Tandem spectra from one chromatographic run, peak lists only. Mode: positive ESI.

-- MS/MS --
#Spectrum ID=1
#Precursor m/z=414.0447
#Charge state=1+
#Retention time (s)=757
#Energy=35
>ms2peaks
> 294.104 70;
> 301.183 54;
> 324.047 999;
> 395.409 43;
> 396.045 190

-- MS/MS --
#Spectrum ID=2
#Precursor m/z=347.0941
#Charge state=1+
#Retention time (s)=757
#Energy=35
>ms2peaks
> 117.927 101;
> 185.024 622;
> 201.004 67;
> 203.092 47;
> 227.148 49;
> 257.141 116;
> 287.093 413;
> 309.963 42;
> 311.125 74;
> 329.267 999

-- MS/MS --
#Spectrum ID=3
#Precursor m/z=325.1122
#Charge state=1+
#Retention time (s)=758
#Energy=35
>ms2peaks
> 162.827 91;
> 253.036 40;
> 258.997 106;
> 268.151 999;
> 269.262 199;
> 271.006 145;
> 288.122 56;
> 288.936 593;
> 307.078 61

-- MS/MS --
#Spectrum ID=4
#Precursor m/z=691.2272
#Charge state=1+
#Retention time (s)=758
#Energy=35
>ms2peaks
> 331.119 49;
> 347.151 209;
> 348.134 231;
> 349.083 442;
> 365.241 216;
> 366.203 283;
> 367.182 109;
> 493.236 157;
> 509.312 199;
> 510.304 298;
> 511.179 295;
> 527.335 332;
> 528.301 999;
> 529.362 371;
> 570.284 67;
> 571.390 60;
> 600.257 58;
> 630.304 313;
> 631.346 125;
> 655.218 64;
> 671.840 46;
> 672.462 343;
> 673.305 311

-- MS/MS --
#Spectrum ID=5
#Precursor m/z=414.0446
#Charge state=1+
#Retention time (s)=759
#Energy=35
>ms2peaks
> 294.127 46;
> 301.226 81;
> 324.081 999;
> 396.156 171

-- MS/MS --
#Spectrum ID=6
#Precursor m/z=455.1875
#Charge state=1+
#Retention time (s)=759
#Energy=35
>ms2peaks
> 227.880 999;
> 338.970 141;
> 343.802 96

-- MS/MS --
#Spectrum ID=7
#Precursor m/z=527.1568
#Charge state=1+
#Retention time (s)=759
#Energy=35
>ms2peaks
> 347.155 210;
> 365.179 999;
> 467.209 85;
> 509.170 80

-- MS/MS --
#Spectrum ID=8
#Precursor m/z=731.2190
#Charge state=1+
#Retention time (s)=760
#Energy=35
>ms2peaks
> 347.159 291;
> 389.169 96;
> 407.221 705;
> 408.263 117;
> 551.292 607;
> 552.277 169;
> 569.281 999;
> 570.354 215;
> 671.372 284;
> 672.340 70;
> 713.217 91

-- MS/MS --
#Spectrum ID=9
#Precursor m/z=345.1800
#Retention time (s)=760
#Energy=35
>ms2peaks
> 118.030 999;
> 308.927 46;
> 327.067 68

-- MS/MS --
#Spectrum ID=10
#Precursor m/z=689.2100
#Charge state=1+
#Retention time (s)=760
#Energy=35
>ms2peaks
> 347.201 313;
> 365.097 345;
> 467.218 57;
> 509.337 430;
> 527.270 999;
> 599.402 70;
> 629.267 233;
> 671.310 283

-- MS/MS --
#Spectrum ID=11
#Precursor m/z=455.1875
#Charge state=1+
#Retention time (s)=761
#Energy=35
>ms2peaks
> 227.962 999;
> 339.032 124;
> 343.894 105

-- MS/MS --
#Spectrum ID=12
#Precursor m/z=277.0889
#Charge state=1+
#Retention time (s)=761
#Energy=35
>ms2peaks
> 114.947 77;
> 185.018 999

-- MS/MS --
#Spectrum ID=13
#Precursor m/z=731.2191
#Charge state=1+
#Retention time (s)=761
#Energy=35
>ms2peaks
> 347.188 259;
> 389.328 61;
> 407.182 578;
> 408.279 96;
> 551.335 535;
> 552.310 177;
> 569.299 999;
> 570.312 204;
> 671.373 224;
> 672.526 85;
> 713.351 72;
> 714.359 45

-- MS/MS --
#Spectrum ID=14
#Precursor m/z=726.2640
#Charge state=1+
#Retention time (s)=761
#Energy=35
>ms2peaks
> 330.186 219;
> 331.141 171;
> 382.128 257;
> 470.651 121;
> 473.295 302;
> 497.169 154;
> 511.238 188;
> 516.029 122;
> 518.125 150;
> 527.978 741;
> 546.896 216;
> 554.244 999;
> 555.438 140;
> 563.227 181;
> 563.957 78;
> 579.766 216;
> 600.381 119;
> 610.242 206;
> 633.871 390;
> 666.251 137;
> 667.804 138;
> 673.325 105;
> 679.924 415;
> 690.282 610;
> 691.095 618;
> 697.718 115;
> 707.568 870;
> 708.448 666

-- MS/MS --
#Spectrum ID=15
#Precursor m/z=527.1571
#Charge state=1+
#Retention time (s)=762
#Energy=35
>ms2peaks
> 347.117 263;
> 365.162 999;
> 467.238 111;
> 509.264 133

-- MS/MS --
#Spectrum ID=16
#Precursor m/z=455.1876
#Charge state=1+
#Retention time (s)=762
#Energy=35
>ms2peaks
> 227.943 999;
> 339.069 113;
> 343.980 102

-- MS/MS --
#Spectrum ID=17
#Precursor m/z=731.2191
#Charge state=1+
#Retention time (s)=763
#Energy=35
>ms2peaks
> 347.163 269;
> 389.292 93;
> 407.223 685;
> 408.211 88;
> 551.295 650;
> 552.375 149;
> 569.274 999;
> 570.276 186;
> 671.247 249;
> 672.405 69;
> 713.293 103

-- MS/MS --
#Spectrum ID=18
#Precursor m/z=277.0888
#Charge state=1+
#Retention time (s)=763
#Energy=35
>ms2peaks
> 114.944 68;
> 184.950 999

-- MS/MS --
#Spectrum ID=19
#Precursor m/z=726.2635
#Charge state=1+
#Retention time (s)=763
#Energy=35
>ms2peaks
> 382.958 138;
> 450.546 168;
> 452.432 385;
> 464.952 57;
> 466.035 257;
> 472.682 151;
> 491.313 201;
> 511.144 262;
> 513.991 93;
> 539.753 90;
> 540.825 145;
> 545.611 125;
> 547.097 78;
> 554.167 999;
> 554.916 840;
> 563.363 81;
> 565.076 125;
> 581.938 99;
> 596.892 76;
> 599.885 234;
> 614.770 137;
> 659.956 78;
> 673.173 175;
> 689.965 209;
> 690.879 771;
> 707.800 276;
> 708.724 169;
> 715.204 242

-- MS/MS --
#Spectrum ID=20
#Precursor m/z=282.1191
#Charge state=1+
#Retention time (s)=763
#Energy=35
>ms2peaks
> 149.993 999

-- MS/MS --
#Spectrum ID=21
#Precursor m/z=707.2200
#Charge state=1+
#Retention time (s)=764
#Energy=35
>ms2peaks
> 365.217 999

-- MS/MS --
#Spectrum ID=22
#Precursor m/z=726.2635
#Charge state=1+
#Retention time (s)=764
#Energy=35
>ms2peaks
> 189.053 119;
> 205.143 109;
> 427.038 173;
> 452.701 951;
> 474.296 145;
> 489.115 163;
> 510.529 209;
> 523.239 73;
> 528.964 109;
> 545.883 669;
> 554.249 597;
> 555.081 197;
> 566.458 188;
> 578.526 333;
> 599.849 215;
> 607.875 53;
> 612.725 53;
> 618.170 402;
> 633.259 99;
> 666.877 352;
> 673.233 793;
> 689.852 292;
> 691.098 999;
> 707.385 399;
> 708.508 298

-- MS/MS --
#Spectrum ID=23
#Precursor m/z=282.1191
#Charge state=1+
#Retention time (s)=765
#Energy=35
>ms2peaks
> 150.022 999

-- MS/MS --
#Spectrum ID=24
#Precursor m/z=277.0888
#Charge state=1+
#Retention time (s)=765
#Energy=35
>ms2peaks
> 114.915 54;
> 148.053 43;
> 184.987 999

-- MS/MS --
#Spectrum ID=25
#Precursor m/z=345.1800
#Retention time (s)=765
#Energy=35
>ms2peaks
> 118.017 999;
> 183.180 45;
> 255.227 65;
> 264.087 100;
> 309.044 119;
> 327.064 226;
> 328.208 52

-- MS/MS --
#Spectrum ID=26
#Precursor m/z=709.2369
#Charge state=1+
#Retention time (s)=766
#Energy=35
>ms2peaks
> 349.033 112;
> 365.234 999;
> 366.227 867;
> 367.221 206;
> 448.156 60;
> 528.909 154;
> 537.504 429;
> 538.522 55;
> 547.340 76;
> 553.281 70;
> 582.895 314;
> 672.369 76;
> 673.092 179;
> 690.947 154

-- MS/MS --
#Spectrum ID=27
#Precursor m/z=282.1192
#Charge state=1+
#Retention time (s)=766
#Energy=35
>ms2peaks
> 150.009 999

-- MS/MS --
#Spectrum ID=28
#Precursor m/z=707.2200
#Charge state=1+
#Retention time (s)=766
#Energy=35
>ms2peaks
> 347.206 42;
> 365.159 999

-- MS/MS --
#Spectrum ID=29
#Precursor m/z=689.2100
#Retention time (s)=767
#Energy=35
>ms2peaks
> 347.206 240;
> 365.282 250;
> 509.363 319;
> 527.232 999;
> 569.312 109;
> 629.319 272;
> 671.278 127

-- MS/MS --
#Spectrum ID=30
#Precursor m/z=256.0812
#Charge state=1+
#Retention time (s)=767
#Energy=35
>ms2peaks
> 123.949 999

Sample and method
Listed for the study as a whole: food metagenome, blank sample
Mass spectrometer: LTQ-FT (Thermo Fisher Scientific)
This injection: organism: food metagenome; food: Bread
Data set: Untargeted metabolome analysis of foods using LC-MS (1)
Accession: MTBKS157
